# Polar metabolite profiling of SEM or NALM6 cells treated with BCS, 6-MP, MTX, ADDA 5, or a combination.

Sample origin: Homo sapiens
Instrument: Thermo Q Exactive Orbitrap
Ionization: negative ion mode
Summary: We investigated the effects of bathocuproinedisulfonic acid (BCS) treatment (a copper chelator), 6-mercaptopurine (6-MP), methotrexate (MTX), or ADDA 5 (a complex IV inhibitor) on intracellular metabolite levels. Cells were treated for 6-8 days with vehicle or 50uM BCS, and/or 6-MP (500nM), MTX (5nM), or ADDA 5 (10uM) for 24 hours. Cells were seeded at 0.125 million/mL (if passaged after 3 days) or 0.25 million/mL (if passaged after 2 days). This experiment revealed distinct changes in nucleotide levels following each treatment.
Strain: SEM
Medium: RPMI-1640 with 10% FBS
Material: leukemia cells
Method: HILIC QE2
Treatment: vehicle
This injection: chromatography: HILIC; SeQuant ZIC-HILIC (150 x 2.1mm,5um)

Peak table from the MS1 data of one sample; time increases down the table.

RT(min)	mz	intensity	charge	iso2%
7.88	227.005	1.1e6	-	-
7.88	258.977	1.1e6	-	-
7.88	625.951	1.0e6	1	15
7.88	245.016	9.8e5	-	-
7.88	426.937	8.9e5	1	-
7.88	395.174	8.4e5	-	-
7.88	136.042	8.0e5	-	-
7.88	641.945	7.9e5	1	-
7.88	228.979	7.9e5	-	-
7.88	230.982	7.9e5	-	-
7.88	199.983	7.8e5	-	-
7.88	98.743	7.8e5	-	-
7.88	244.974	7.4e5	-	-
7.88	135.988	7.2e5	-	-
7.88	269.039	7.1e5	1	-
7.88	398.955	7.0e5	-	-
7.88	277.944	6.9e5	-	-
7.88	124.995	6.8e5	-	-
7.88	168.985	6.8e5	-	-
7.88	410.959	6.4e5	1	-
7.88	330.047	6.3e5	-	-
7.88	185.970	6.2e5	-	-
7.88	123.016	5.5e5	-	-
7.88	332.062	3.9e5	-	-
7.88	154.982	3.8e5	-	-
7.88	256.974	3.6e5	-	-
7.88	289.029	3.5e5	-	-
7.88	241.021	3.5e5	-	-
7.88	261.966	3.4e5	-	-
7.88	416.947	3.3e5	-	-
7.88	135.058	3.2e5	-	-
7.88	302.052	3.1e5	-	-
7.88	228.997	3.1e5	-	-
7.88	277.975	2.9e5	-	-
7.88	538.023	2.8e5	-	-
7.88	243.990	2.8e5	-	-
7.88	123.058	2.8e5	-	-
7.88	321.001	2.8e5	-	-
7.88	277.996	2.7e5	-	-
7.88	244.008	2.6e5	-	-
7.88	492.932	2.6e5	-	-
7.88	166.055	2.6e5	-	-
7.88	157.125	2.5e5	-	-
7.88	278.013	2.4e5	-	-
7.88	365.975	2.4e5	-	-
7.88	392.986	2.3e5	-	-
7.88	321.985	2.3e5	-	-
7.88	319.078	2.3e5	-	-
7.88	301.011	2.3e5	-	-
7.88	288.975	2.2e5	-	-
7.88	280.057	2.2e5	-	-
7.88	149.037	2.1e5	-	-
7.88	337.013	2.0e5	-	-
7.88	190.095	2.0e5	-	-
7.88	310.977	1.9e5	-	-
7.88	593.959	1.9e5	-	-
7.88	126.987	1.9e5	-	-
7.88	594.979	1.9e5	-	-
7.88	366.971	1.8e5	-	-
7.88	294.083	1.8e5	-	-
7.88	123.010	1.6e5	-	-
7.88	290.100	1.6e5	-	-
7.88	372.958	1.5e5	-	-
7.88	201.982	1.5e5	-	-
7.88	300.035	1.5e5	-	-
7.88	213.079	1.5e5	-	-
7.88	244.046	1.4e5	-	-
7.90	259.046	8.1e5	1	14
7.90	245.039	6.5e5	1	-
7.90	255.233	6.0e5	1	-
7.90	262.057	5.7e5	1	-
7.90	283.264	4.5e5	1	-
7.90	357.094	2.2e5	-	-
7.90	292.068	1.4e5	-	-
7.90	272.089	1.3e5	-	-
7.90	182.010	2.0e6	-	-
7.90	390.049	1.7e6	1	-
7.90	409.043	1.6e6	1	7
7.90	165.042	1.6e6	-	-
7.90	406.043	1.4e6	-	-
7.90	249.062	1.0e6	-	-
7.90	403.061	9.7e5	1	32
7.90	141.021	9.1e5	-	-
7.90	390.037	7.6e5	-	-
7.90	293.051	7.1e5	-	-
7.90	243.051	6.9e5	-	-
7.90	201.041	6.9e5	-	-
7.90	192.052	6.1e5	-	-
7.90	305.051	6.1e5	-	-
7.90	233.031	5.5e5	-	-
7.90	304.048	5.4e5	-	-
7.90	408.059	5.3e5	-	-
7.90	303.036	5.0e5	-	-
7.90	291.008	4.9e5	1	-
7.90	504.081	4.6e5	-	-
7.90	408.047	4.5e5	-	-
7.90	168.014	4.2e5	-	-
7.90	382.966	4.2e5	-	-
7.90	249.042	3.8e5	-	-
7.90	331.048	3.8e5	1	-
7.90	424.054	3.7e5	-	-
7.90	427.054	3.5e5	-	-
7.90	377.073	3.4e5	-	-
7.90	127.005	3.4e5	-	-
7.90	523.075	3.4e5	-	-
7.90	233.048	3.3e5	-	-
7.90	183.031	3.1e5	-	-
7.90	422.004	3.1e5	-	-
7.90	421.043	3.0e5	-	-
7.90	353.053	2.8e5	-	-
7.90	477.069	2.8e5	-	-
7.90	231.051	2.8e5	-	-
7.90	319.047	2.7e5	-	-
7.90	185.988	2.7e5	-	-
7.90	403.032	2.6e5	-	-
7.90	217.036	2.5e5	-	-
7.90	113.026	2.5e5	-	-
7.90	224.003	2.4e5	-	-
7.90	328.068	2.3e5	-	-
7.90	334.059	2.2e5	-	-
7.90	229.036	2.1e5	-	-
7.90	245.031	2.1e5	-	-
7.90	350.054	2.1e5	-	-
7.90	431.077	2.1e5	-	-
7.90	364.069	2.1e5	-	-
7.90	294.993	1.7e5	-	-
7.90	251.997	1.7e5	-	-
7.90	449.075	1.6e5	-	-
7.90	225.041	1.6e5	-	-
7.90	279.053	1.5e5	-	-
7.90	389.074	1.5e5	-	-
7.90	616.088	1.5e5	-	-
7.90	325.998	1.5e5	-	-
7.90	392.064	1.5e5	-	-
7.90	331.067	1.5e5	-	-
7.90	460.091	1.4e5	-	-
7.90	520.075	1.4e5	-	-
7.90	426.070	1.4e5	-	-
7.90	405.085	1.3e5	-	-
7.90	318.064	1.3e5	-	-
7.90	349.058	1.3e5	-	-
7.90	361.023	1.3e5	-	-
7.93	177.042	2.1e5	-	-
7.93	126.021	1.9e5	-	-
7.95	87.009	1.5e6	-	-
7.95	111.010	1.3e6	-	-
7.95	75.009	1.2e6	-	-
7.95	228.013	8.9e5	-	-
7.95	162.042	7.8e5	-	-
7.95	110.026	4.9e5	-	-
7.95	71.014	4.7e5	-	-
7.95	230.990	4.2e5	-	-
7.95	74.025	3.5e5	-	-
7.95	152.037	3.0e5	-	-
7.95	381.079	2.4e5	-	-
7.95	166.016	1.8e5	-	-
7.95	165.021	1.6e5	-	-
8.00	323.062	2.2e6	-	-
8.00	477.070	1.5e6	-	-
8.00	390.049	1.4e6	1	-
8.00	305.033	1.4e6	1	-
8.00	586.993	1.4e6	1	-
8.00	380.053	1.4e6	-	-
8.00	409.044	1.3e6	1	8
8.00	346.078	1.3e6	-	-
8.00	306.052	9.9e5	-	-
8.00	291.053	9.8e5	-	-
8.00	433.080	9.4e5	-	-
8.00	380.065	9.1e5	-	-
8.00	337.059	8.5e5	-	-
8.00	406.044	8.2e5	1	38
8.00	375.038	8.1e5	-	-
8.00	361.058	7.5e5	-	-
8.00	377.053	7.4e5	-	-
8.00	369.014	7.4e5	-	-
8.00	336.075	7.1e5	-	-
8.00	390.037	6.5e5	-	-
8.00	408.060	6.3e5	-	-
8.00	276.041	6.1e5	-	-
8.00	305.052	6.0e5	-	-
8.00	625.951	5.8e5	-	-
8.00	303.036	5.4e5	-	-
8.00	382.966	5.4e5	1	-
8.00	393.049	4.9e5	-	-
8.00	365.054	4.9e5	-	-
8.00	389.054	4.9e5	-	-
8.00	422.004	4.4e5	-	-
8.00	327.047	4.3e5	-	-
8.00	353.054	4.3e5	-	-
8.00	323.043	4.0e5	-	-
8.00	328.068	3.9e5	-	-
8.00	405.048	3.9e5	-	-
8.00	379.033	3.8e5	-	-
8.00	243.051	3.8e5	-	-
8.00	407.064	3.7e5	-	-
8.00	304.036	3.5e5	-	-
8.00	382.063	3.3e5	1	-
8.00	424.054	3.2e5	-	-
8.00	461.075	3.0e5	-	-
8.00	427.055	2.9e5	-	-
